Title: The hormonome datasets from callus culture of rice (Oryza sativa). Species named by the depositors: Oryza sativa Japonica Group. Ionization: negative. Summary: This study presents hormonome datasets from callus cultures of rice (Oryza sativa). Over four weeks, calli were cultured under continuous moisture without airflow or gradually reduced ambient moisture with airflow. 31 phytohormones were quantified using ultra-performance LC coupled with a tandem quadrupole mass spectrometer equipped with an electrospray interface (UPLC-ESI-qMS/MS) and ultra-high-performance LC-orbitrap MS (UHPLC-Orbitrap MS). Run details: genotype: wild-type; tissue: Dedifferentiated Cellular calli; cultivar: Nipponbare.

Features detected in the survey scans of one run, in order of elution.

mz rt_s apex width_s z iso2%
174.068 612 7.0e3 6 - -
179.002 612 1.7e5 6 - -
179.010 614 7.9e3 119 - -
174.092 617 9.4e2 2 - -
179.119 617 1.3e5 5 - -
174.096 620 1.6e3 7 - -
174.049 622 2.0e3 4 - -
174.122 623 3.5e3 8 - -
174.078 624 1.1e3 7 - -
179.056 625 6.1e3 119 - -
179.072 626 3.2e4 8 - -
179.108 627 4.4e3 7 - -
179.088 637 4.1e5 7 - -
174.085 639 4.0e5 5 - -
179.014 639 7.5e3 4 - -
178.978 640 7.5e3 4 - -
174.049 641 1.3e3 4 - -
174.056 644 3.1e4 8 - -
178.978 647 6.3e3 9 - -
179.108 648 2.0e3 8 - -
174.078 649 1.3e3 9 - -
179.014 649 6.7e3 10 - -
179.002 656 9.7e2 8 - -
179.119 656 2.2e3 5 - -
174.049 658 1.8e3 16 - -
179.062 658 1.1e3 2 - -
174.110 660 2.6e3 5 - -
179.071 661 3.3e5 7 - -
174.122 663 1.9e4 6 - -
179.014 664 9.6e3 25 - -
179.119 666 3.3e3 6 - -
179.046 668 2.3e3 12 - -
179.082 668 2.0e3 18 - -
174.020 668 1.7e3 18 - -
174.078 670 1.8e4 6 - -
179.071 673 3.0e5 6 - -
174.092 675 9.4e2 3 - -
179.083 677 2.2e3 8 - -
174.122 679 1.6e4 11 - -
179.087 680 5.9e2 3 - -
179.035 683 7.1e5 6 - -
174.020 689 2.1e3 15 - -
269.103 693 8.0e4 5 - -
263.112 693 1.0e5 5 - -
269.049 695 1.7e3 5 - -
263.077 695 1.2e4 9 - -
263.129 697 4.3e3 6 - -
263.041 699 1.4e3 8 - -
263.177 701 1.3e3 3 - -
263.096 701 8.3e3 2 - -
263.104 702 9.7e3 15 - -
263.125 702 7.2e3 5 - -
263.069 702 4.9e3 8 - -
263.058 702 6.1e3 8 - -
269.158 702 1.7e3 5 - -
269.115 703 6.5e3 6 - -
263.140 708 7.6e3 6 - -
269.249 708 1.1e3 2 - -
263.150 710 2.6e5 6 - -
269.060 712 1.1e3 3 - -
263.177 712 2.0e3 3 - -
269.150 716 9.5e3 8 - -
263.093 719 1.7e4 22 - -
263.125 719 1.4e4 6 - -
269.140 721 8.4e5 5 - -
263.041 723 1.9e3 8 - -
263.085 723 1.4e3 4 - -
269.167 724 6.3e3 5 - -
263.177 724 1.8e3 7 - -
269.067 724 4.3e4 5 - -
269.094 727 4.7e3 4 - -
269.079 727 2.0e3 4 - -
263.115 728 1.4e4 6 - -
269.006 728 9.3e2 2 - -
269.115 728 4.4e3 9 - -
269.195 728 2.0e3 4 - -
263.129 729 6.5e4 5 - -
263.140 730 2.7e4 5 - -
269.103 732 2.0e5 6 - -
263.035 732 1.4e3 5 - -
262.976 736 2.5e3 6 - -
269.176 736 1.1e4 6 - -
263.150 739 9.4e6 5 - -
269.093 743 4.1e4 5 - -
269.159 745 1.5e4 5 - -
269.069 745 4.7e3 5 - -
269.044 745 3.2e3 5 - -
269.060 746 1.9e3 9 - -
263.104 746 1.6e4 7 - -
269.078 747 1.4e3 4 - -
263.140 748 6.4e3 6 - -
263.084 749 1.6e3 5 - -
269.150 749 1.6e4 8 - -
263.056 750 4.9e3 9 - -
263.041 750 2.8e3 5 - -
262.976 755 1.9e3 3 - -
269.087 756 1.4e4 5 - -
263.092 757 2.4e4 6 - -
269.140 759 2.5e5 5 - -
263.177 760 2.5e3 6 - -
